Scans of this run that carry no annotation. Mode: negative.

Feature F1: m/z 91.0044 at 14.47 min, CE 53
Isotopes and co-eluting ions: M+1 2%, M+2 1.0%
51.3456; 92
52.7061; 100
77.4190; 93

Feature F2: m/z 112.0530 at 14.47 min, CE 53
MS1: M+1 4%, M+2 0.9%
52.9224; 2
74.9195; 2
91.9893; 3
112.0531; 100

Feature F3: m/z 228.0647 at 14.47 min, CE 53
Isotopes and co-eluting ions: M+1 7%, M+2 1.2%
78.9594; 100
168.0441; 7

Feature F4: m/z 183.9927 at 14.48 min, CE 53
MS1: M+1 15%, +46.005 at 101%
60.9199; 12
68.9959; 100
69.9993; 48
91.9925; 15

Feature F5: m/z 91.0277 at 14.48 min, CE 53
59.8542; 81
69.7743; 86
91.0297; 100

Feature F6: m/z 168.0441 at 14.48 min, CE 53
78.9594; 100
118.2131; 4

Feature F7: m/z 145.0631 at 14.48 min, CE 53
57.4809; 60
73.9518; 65
76.1310; 71
91.9917; 100
117.0910; 76

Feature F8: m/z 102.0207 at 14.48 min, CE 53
53.9407; 88
86.7029; 100

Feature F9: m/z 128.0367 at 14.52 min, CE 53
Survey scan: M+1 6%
55.1588; 4
74.3343; 4
102.4513; 4
104.9518; 4
128.0367; 100

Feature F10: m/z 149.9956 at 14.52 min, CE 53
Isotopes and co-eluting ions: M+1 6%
58.9488; 54
74.0042; 64
91.9891; 100
91.9940; 67
149.9961; 86

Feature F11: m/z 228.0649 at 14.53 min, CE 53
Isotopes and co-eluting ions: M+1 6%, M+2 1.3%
68.9958; 100
78.9594; 6
112.9871; 28
182.9896; 8

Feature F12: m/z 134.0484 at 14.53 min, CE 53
50.0658; 18
65.0145; 27
91.9432; 25
91.9883; 54
91.9940; 48
107.0375; 40
116.0086; 32
134.0487; 100

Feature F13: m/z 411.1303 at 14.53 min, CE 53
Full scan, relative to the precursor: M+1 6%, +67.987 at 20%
78.9594; 100
87.1186; 9
91.9904; 14
104.9344; 9

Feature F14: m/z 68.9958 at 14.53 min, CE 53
53.7182; 100

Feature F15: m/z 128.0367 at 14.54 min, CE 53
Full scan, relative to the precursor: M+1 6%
61.9884; 52
88.0409; 100
91.9916; 97
103.8880; 53

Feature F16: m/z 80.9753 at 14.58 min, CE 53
51.1902; 88
59.6474; 100
71.1687; 89

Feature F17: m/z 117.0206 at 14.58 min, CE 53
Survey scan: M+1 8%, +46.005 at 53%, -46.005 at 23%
50.3577; 14
56.7441; 14
64.4319; 17
72.6315; 19
73.0298; 100
87.2785; 15
117.0206; 23

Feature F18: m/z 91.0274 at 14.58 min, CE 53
74.7831; 100

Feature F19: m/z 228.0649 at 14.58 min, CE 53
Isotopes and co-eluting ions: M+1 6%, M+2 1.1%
50.0755; 12
68.9958; 100
69.9992; 39
78.9594; 46
80.9640; 47
112.9873; 14
113.9902; 23
151.1340; 15
196.7726; 17

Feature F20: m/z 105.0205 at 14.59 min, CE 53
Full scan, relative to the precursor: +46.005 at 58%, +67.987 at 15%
59.0138; 100
80.9888; 20
91.9881; 47
91.9940; 54
92.9057; 23
105.0202; 25

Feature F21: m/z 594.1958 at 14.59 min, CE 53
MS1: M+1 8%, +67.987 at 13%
78.9595; 100
91.9885; 13
91.9934; 25
93.9438; 11
126.8476; 11
228.0640; 13
396.2183; 12

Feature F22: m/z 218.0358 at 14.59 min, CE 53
76.0916; 18
78.9593; 100
91.9929; 33
184.1213; 23
186.0193; 24

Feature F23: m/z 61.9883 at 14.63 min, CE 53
61.9884; 100

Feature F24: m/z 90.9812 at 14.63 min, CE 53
58.7322; 73
66.3751; 100
66.6501; 81
70.7108; 86
79.6825; 93
82.8567; 84

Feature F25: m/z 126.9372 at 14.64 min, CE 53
50.3299; 24
60.2069; 29
72.8494; 31
78.1583; 27
82.4298; 31
82.9465; 100
91.9900; 32
112.9249; 31

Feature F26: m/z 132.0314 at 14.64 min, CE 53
51.3112; 55
56.4620; 54
81.3814; 59
83.5346; 68
88.0411; 100

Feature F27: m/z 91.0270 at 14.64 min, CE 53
52.9153; 75
73.8683; 83
79.2026; 100

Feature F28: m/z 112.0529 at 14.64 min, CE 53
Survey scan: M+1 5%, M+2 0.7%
68.9958; 100
91.9913; 4

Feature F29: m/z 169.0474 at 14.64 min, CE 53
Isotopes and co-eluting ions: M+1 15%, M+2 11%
52.1184; 16
53.3633; 14
78.9595; 100
85.4766; 18
91.9902; 32
94.7896; 18
116.5903; 18
139.0137; 18

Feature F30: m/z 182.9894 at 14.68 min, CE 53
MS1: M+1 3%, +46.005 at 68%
68.9959; 100
112.9871; 24

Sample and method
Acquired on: Thermo Q Exactive Orbitrap
Run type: pooled QC
Sample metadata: material: Duodenum; chromatography: HILIC; Merck SeQuant ZIC-HILIC (150 x 2.1 mm, 5 µm); sample source: Quality Control; treatment group: Quality Control
Study: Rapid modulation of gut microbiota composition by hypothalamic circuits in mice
